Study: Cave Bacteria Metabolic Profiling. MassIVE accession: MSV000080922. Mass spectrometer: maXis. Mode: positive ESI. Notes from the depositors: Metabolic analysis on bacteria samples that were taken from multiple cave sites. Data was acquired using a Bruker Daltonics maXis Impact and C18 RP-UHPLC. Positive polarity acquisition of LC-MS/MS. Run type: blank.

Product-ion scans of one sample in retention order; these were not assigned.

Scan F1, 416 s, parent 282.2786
m/z (Th),Rel. Int.
95.087,34
100.077,47
101.096,34
107.047,35
107.088,39
108.092,40
109.101,39
111.083,38
112.124,34
120.950,35
121.100,67
131.085,62
133.100,66
142.078,42
143.085,100
145.988,32
149.029,49
149.135,55
156.058,33
156.138,33
159.114,61
163.076,37
168.061,36
171.079,40
171.116,69
172.859,37
175.114,47
179.145,41
187.115,58
199.147,41
199.166,38
215.887,33
225.166,50
239.178,61
241.233,35
247.239,60

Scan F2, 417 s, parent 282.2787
m/z (Th),Rel. Int.
107.049,43
109.102,49
114.090,37
116.062,35
121.099,40
133.064,40
133.100,60
134.098,65
139.076,40
141.068,35
145.100,54
147.078,60
149.023,100
149.097,35
151.073,39
159.080,71
159.116,43
161.096,64
161.145,35
171.079,61
171.115,37
176.875,43
177.121,55
183.119,36
187.107,36
189.127,37
210.880,56
211.147,52
225.157,57
233.898,49
240.151,59
240.270,42
241.128,44
243.207,60
246.897,37
261.892,35

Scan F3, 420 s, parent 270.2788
m/z (Th),Rel. Int.
77.993,18
102.090,17
105.072,20
107.089,17
108.088,19
109.099,23
111.080,20
117.110,17
121.068,25
121.108,21
135.078,33
137.067,18
143.087,19
144.097,18
147.086,21
149.099,20
151.112,17
157.099,18
158.116,17
161.131,19
163.114,18
171.118,17
174.100,17
176.154,19
184.117,22
186.222,17
188.116,33
191.136,17
193.015,18
201.163,40
215.146,29
215.170,18
231.141,18
254.175,17
258.201,50
270.279,100

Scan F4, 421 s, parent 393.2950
m/z (Th),Rel. Int.
98.971,10
124.119,8
128.980,9
132.979,10
134.096,12
137.146,10
149.023,100
155.000,9
156.982,18
157.013,9
165.011,8
167.034,25
168.037,8
169.000,9
171.032,11
173.011,14
174.992,28
181.052,9
184.984,11
185.019,9
189.007,13
198.998,8
213.048,9
229.199,11
267.093,9
281.121,9
297.120,9
309.160,10
311.211,9
313.186,11
315.197,9
349.241,18
353.303,9
391.283,9
391.388,8
393.297,24

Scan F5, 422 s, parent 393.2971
m/z (Th),Rel. Int.
115.964,5
116.968,10
122.033,5
122.972,5
128.013,5
130.997,7
134.099,6
138.987,5
149.022,100
149.132,6
150.025,15
152.096,5
155.043,6
156.978,5
158.993,10
160.122,5
167.036,6
170.972,7
170.991,5
171.032,6
172.987,6
176.002,5
180.147,6
184.987,5
185.007,11
189.001,8
213.044,5
225.050,7
233.079,5
283.259,5
307.209,5
347.229,6
349.228,8
378.289,5
391.223,6
393.294,25

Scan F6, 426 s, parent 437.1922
m/z (Th),Rel. Int.
67.995,13
140.069,10
143.001,20
153.093,10
155.034,12
158.996,23
163.028,12
167.038,10
169.024,13
171.977,11
173.014,11
174.987,11
175.004,14
176.983,17
181.050,15
182.055,10
185.005,10
187.021,16
187.154,12
191.005,11
213.018,10
219.178,10
226.053,11
228.042,11
244.141,11
255.088,15
257.094,12
279.116,11
297.196,12
313.166,29
315.162,29
331.175,19
334.176,10
351.180,16
399.271,10
437.193,100

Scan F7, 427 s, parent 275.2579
m/z (Th),Rel. Int.
103.076,75
106.085,100
109.066,44
109.099,51
111.080,55
116.968,64
121.099,42
133.098,51
133.930,57
135.119,52
135.925,47
146.111,44
147.112,40
150.104,41
153.085,73
154.970,38
157.103,52
158.086,45
159.121,59
161.130,65
162.057,65
163.139,49
171.115,57
175.111,44
177.058,64
188.150,45
189.125,41
203.141,50
215.177,48
216.137,43
229.208,71
230.198,56
255.204,49
258.251,65
260.309,42
273.223,70

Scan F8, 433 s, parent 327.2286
m/z (Th),Rel. Int.
103.072,9
105.072,9
111.941,7
116.972,9
117.976,8
118.965,7
121.066,8
124.085,7
135.117,7
153.066,8
159.115,6
183.040,8
186.222,8
194.871,12
195.117,9
196.126,9
211.877,8
215.089,7
215.886,6
216.892,7
220.862,8
222.878,8
224.248,7
228.896,7
230.867,7
234.901,7
235.899,7
243.034,9
252.918,8
256.891,9
261.895,8
295.188,10
297.079,8
317.028,8
325.213,19
327.230,100

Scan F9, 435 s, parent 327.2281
m/z (Th),Rel. Int.
98.973,8
105.070,8
121.097,7
126.965,9
133.934,9
135.124,10
135.972,12
163.973,11
165.108,7
165.136,9
170.998,8
174.982,9
188.849,7
189.010,11
198.018,8
212.891,10
215.891,17
229.060,8
239.883,7
241.873,7
242.151,11
245.887,8
247.229,10
249.089,7
251.069,8
251.933,8
255.114,9
261.897,13
269.137,9
279.906,8
285.278,10
285.316,11
293.278,7
304.297,8
323.195,9
327.226,100

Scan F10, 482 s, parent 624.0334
m/z (Th),Rel. Int.
105.984,1
125.990,1
185.946,1
204.970,2
247.939,1
269.938,2
287.946,2
289.948,3
291.937,2
309.951,1
329.960,1
331.955,3
332.933,1
333.948,1
351.964,1
353.952,2
371.967,1
393.968,4
395.965,2
413.980,4
415.972,2
416.954,1
420.502,1
435.977,1
455.988,3
457.986,2
475.993,4
477.989,6
478.974,2
536.467,1
540.006,17
541.005,3
558.016,4
622.029,100
622.143,3
624.033,4

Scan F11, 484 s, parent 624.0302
m/z (Th),Rel. Int.
125.995,1
269.939,1
289.944,3
290.923,1
295.189,1
331.952,3
336.282,1
351.958,2
352.957,1
353.952,1
354.934,1
373.963,2
391.978,1
393.971,4
395.958,1
410.856,1
413.977,2
415.972,5
455.387,1
455.985,3
456.983,1
457.984,2
475.992,5
476.996,1
477.988,3
540.003,16
541.014,4
558.016,5
559.021,2
560.012,1
602.012,1
621.953,1
622.028,100
624.029,2

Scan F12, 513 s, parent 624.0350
m/z (Th),Rel. Int.
246.926,1
247.931,1
267.940,1
268.981,1
274.935,2
287.946,1
289.942,2
309.957,1
329.955,1
331.953,1
349.962,2
351.960,2
371.968,1
373.968,2
393.970,4
395.961,1
411.986,1
413.976,2
415.969,2
455.986,2
457.977,1
475.994,3
477.987,6
540.005,13
541.005,2
558.017,4
622.030,100
622.141,1
624.032,3

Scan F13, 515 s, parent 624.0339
m/z (Th),Rel. Int.
185.943,1
245.945,1
247.932,1
269.936,1
287.950,1
291.939,2
331.951,1
333.954,1
349.969,1
351.960,2
353.955,2
393.971,5
395.964,2
411.978,2
413.973,3
415.968,3
455.987,4
456.993,1
457.984,1
475.990,3
477.989,6
478.982,1
496.003,1
540.006,14
541.014,2
558.015,7
622.029,100
622.119,2
624.032,3

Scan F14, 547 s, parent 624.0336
m/z (Th),Rel. Int.
125.992,2
146.003,1
231.909,1
274.931,1
289.944,2
290.928,1
291.935,1
292.925,1
331.953,2
333.949,1
351.960,1
352.942,1
353.954,1
371.971,1
393.969,5
395.966,2
413.975,3
414.977,1
415.972,3
455.989,4
475.992,3
477.987,8
495.999,1
540.005,13
541.005,3
558.015,5
559.012,2
622.029,100
624.032,3

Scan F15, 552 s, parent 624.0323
m/z (Th),Rel. Int.
269.938,2
287.947,2
289.943,1
311.947,1
331.953,3
336.948,1
349.967,1
351.959,1
352.944,2
353.953,2
391.974,2
393.972,5
411.983,2
413.976,4
414.973,1
415.967,2
455.984,6
457.986,2
475.988,4
477.990,5
540.007,15
541.009,2
558.018,8
622.030,100
622.170,1
624.035,3

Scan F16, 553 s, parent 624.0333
m/z (Th),Rel. Int.
125.992,2
248.982,2
270.004,1
287.946,2
290.924,1
291.937,1
311.001,1
311.950,1
329.957,2
331.953,2
333.949,2
351.963,2
373.956,1
393.967,4
395.969,1
413.978,4
415.969,4
455.986,3
456.989,1
457.984,2
475.995,4
476.997,1
477.988,6
478.989,1
540.005,12
541.011,2
558.013,6
559.016,1
622.028,100
624.030,4

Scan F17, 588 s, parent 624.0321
m/z (Th),Rel. Int.
144.002,1
168.000,3
243.940,2
247.995,1
248.982,1
267.940,1
269.934,1
270.986,1
274.931,2
288.938,1
289.943,2
311.009,1
329.954,1
331.950,3
333.949,2
351.960,2
353.957,1
354.952,1
393.971,2
394.976,1
413.978,4
415.973,3
455.985,4
475.994,3
477.987,8
478.990,1
540.005,12
541.010,3
558.014,4
559.016,1
560.012,1
622.029,100
624.036,3

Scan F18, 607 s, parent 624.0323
m/z (Th),Rel. Int.
204.966,1
208.967,1
247.929,2
269.937,2
270.007,1
274.936,2
287.950,2
289.945,2
290.924,1
329.953,1
331.955,3
333.952,2
351.961,2
353.954,2
373.954,2
391.974,2
393.972,4
413.974,2
414.968,1
415.973,2
455.988,5
457.979,1
475.992,5
477.991,7
478.981,2
495.992,2
540.004,15
541.005,2
558.016,5
558.085,1
602.017,3
603.035,1
621.259,1
622.029,100
622.150,2
624.034,3

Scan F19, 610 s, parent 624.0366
m/z (Th),Rel. Int.
125.989,2
187.230,1
206.967,2
208.972,1
247.936,2
267.940,1
269.935,3
270.000,2
270.986,1
271.932,1
290.002,2
291.937,3
309.950,2
311.944,2
329.958,2
331.950,2
332.941,1
333.944,3
349.965,1
351.961,2
393.968,6
394.975,1
395.968,2
413.971,3
455.987,5
457.982,1
475.991,3
477.990,8
480.000,1
540.007,15
541.004,3
558.016,7
621.880,1
622.030,100
622.296,1
624.030,3

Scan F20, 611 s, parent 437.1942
m/z (Th),Rel. Int.
127.986,7
141.960,5
142.003,8
149.144,9
157.083,6
164.933,7
168.861,9
181.069,6
195.117,6
198.136,5
198.993,9
220.060,6
225.041,7
240.851,5
241.092,7
242.901,7
245.108,7
247.886,5
255.060,11
262.910,7
290.904,6
294.939,6
296.203,8
297.042,5
300.171,6
303.111,7
304.124,7
306.867,6
313.214,6
329.180,9
337.125,5
346.215,10
381.186,8
383.199,7
393.170,6
437.197,100

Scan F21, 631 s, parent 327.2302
m/z (Th),Rel. Int.
91.052,11
102.092,8
105.072,10
109.101,9
121.101,10
123.115,8
135.115,10
136.115,9
137.132,9
140.147,8
149.028,12
151.110,8
163.910,11
164.146,9
176.981,8
177.095,12
179.058,11
184.163,9
189.122,10
199.153,12
211.117,8
211.883,10
217.085,9
228.093,8
237.148,8
241.159,8
255.206,10
265.261,8
282.272,9
285.276,8
291.226,15
295.147,12
325.179,13
325.212,100
325.249,8
327.228,59

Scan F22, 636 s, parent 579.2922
m/z (Th),Rel. Int.
111.120,13
139.008,7
145.096,9
164.929,7
184.902,8
193.168,11
206.019,9
220.998,8
242.845,10
261.124,12
268.108,9
277.216,25
281.165,9
283.149,11
298.184,7
301.140,100
301.219,8
302.141,38
302.200,7
303.144,13
305.113,9
323.251,12
325.216,7
327.230,17
345.043,8
345.236,16
346.239,8
349.221,8
357.193,7
375.195,9
451.126,9
476.691,8
488.327,8
521.305,7
531.273,8
533.438,11

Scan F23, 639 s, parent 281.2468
m/z (Th),Rel. Int.
95.086,8
97.063,7
97.097,7
107.082,8
110.104,9
117.957,8
121.026,7
121.101,7
123.116,9
129.070,14
129.088,7
133.103,7
139.115,13
147.117,7
149.024,100
149.136,8
150.027,30
151.028,12
154.014,8
156.170,7
158.106,9
159.115,12
161.014,8
161.137,7
162.133,8
163.146,9
168.004,8
171.074,7
184.083,7
191.183,11
198.066,7
199.108,8
211.139,7
246.143,8
263.152,7
279.142,8

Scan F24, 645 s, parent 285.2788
m/z (Th),Rel. Int.
103.075,45
109.101,86
111.118,49
117.070,45
120.088,70
121.068,49
123.118,83
133.100,90
134.102,46
142.081,44
145.098,75
147.118,48
156.103,51
157.103,66
158.106,70
159.118,67
161.095,47
163.111,84
167.148,78
173.135,53
175.110,44
185.134,100
187.152,55
199.150,76
210.090,54
211.147,75
212.878,44
213.161,87
215.145,74
215.203,47
223.862,44
226.131,45
229.214,51
237.892,47
241.159,57
247.248,51

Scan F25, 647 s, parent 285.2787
m/z (Th),Rel. Int.
93.068,52
95.087,81
103.074,49
105.068,55
107.087,56
109.102,77
117.090,37
119.087,36
121.103,94
124.125,41
131.101,50
133.103,59
135.079,55
139.109,82
148.088,37
148.127,37
149.130,52
150.136,47
153.142,37
159.121,36
163.111,75
168.151,39
171.118,100
173.096,43
173.132,46
185.135,62
188.117,51
189.128,52
199.145,70
213.131,63
213.163,52
215.178,40
225.160,38
227.183,40
269.229,74
283.202,67

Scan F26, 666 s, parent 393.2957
m/z (Th),Rel. Int.
78.000,16
116.984,20
121.029,24
131.000,34
145.013,34
149.024,100
150.991,19
153.023,23
157.015,27
158.995,20
160.990,24
167.011,42
170.996,22
171.994,20
173.009,69
174.990,22
175.988,18
181.052,23
184.983,41
187.025,25
189.004,42
195.068,28
199.000,20
199.021,19
209.037,17
211.028,19
213.043,22
229.024,17
248.092,17
287.122,16
309.964,16
313.170,38
349.184,30
349.229,42
391.279,19
393.298,40

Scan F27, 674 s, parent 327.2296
m/z (Th),Rel. Int.
122.107,10
124.083,7
125.095,10
136.122,7
151.983,10
158.959,12
159.138,7
170.996,10
173.147,8
176.981,8
179.958,7
185.867,10
195.078,9
201.186,11
202.864,7
215.148,8
215.893,10
230.862,11
233.899,10
234.904,7
235.910,7
239.877,7
243.890,10
245.884,8
263.232,7
265.252,8
271.245,12
283.048,7
283.282,7
285.280,15
286.961,10
305.338,8
315.053,7
325.226,8
325.289,9
327.230,100

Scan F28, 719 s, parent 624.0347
m/z (Th),Rel. Int.
125.992,1
167.935,1
168.001,2
204.973,1
248.915,1
248.980,1
268.990,2
269.938,1
274.938,1
288.924,1
289.946,2
290.922,2
291.939,1
292.929,2
307.949,2
331.957,3
351.965,2
353.957,2
371.969,1
393.971,7
413.978,2
415.970,2
416.947,1
416.971,1
455.988,7
475.995,4
477.986,7
478.985,1
496.003,1
540.006,13
541.004,2
545.418,1
558.018,8
622.030,100
622.122,1
624.032,4

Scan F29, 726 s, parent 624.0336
m/z (Th),Rel. Int.
125.991,2
168.003,1
204.976,2
214.851,1
245.938,1
270.923,1
287.945,2
288.934,1
289.942,2
290.927,2
292.924,1
311.948,1
329.959,2
331.955,2
351.961,2
352.947,2
371.968,2
393.970,3
395.973,1
413.978,3
415.970,4
455.987,2
457.838,1
457.983,1
475.991,5
477.988,6
488.243,1
494.000,2
540.006,17
541.007,1
558.016,5
559.024,1
622.030,100
622.151,1
624.033,4

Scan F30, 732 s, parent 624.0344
m/z (Th),Rel. Int.
186.965,1
204.972,1
245.936,1
246.923,1
271.943,1
289.943,1
290.935,2
331.951,2
351.959,2
353.953,2
373.967,2
375.960,1
393.970,6
413.976,3
415.972,3
455.985,4
457.983,2
475.994,3
477.985,7
540.005,14
541.004,2
558.018,5
622.030,100
622.149,2
622.223,1
624.038,4
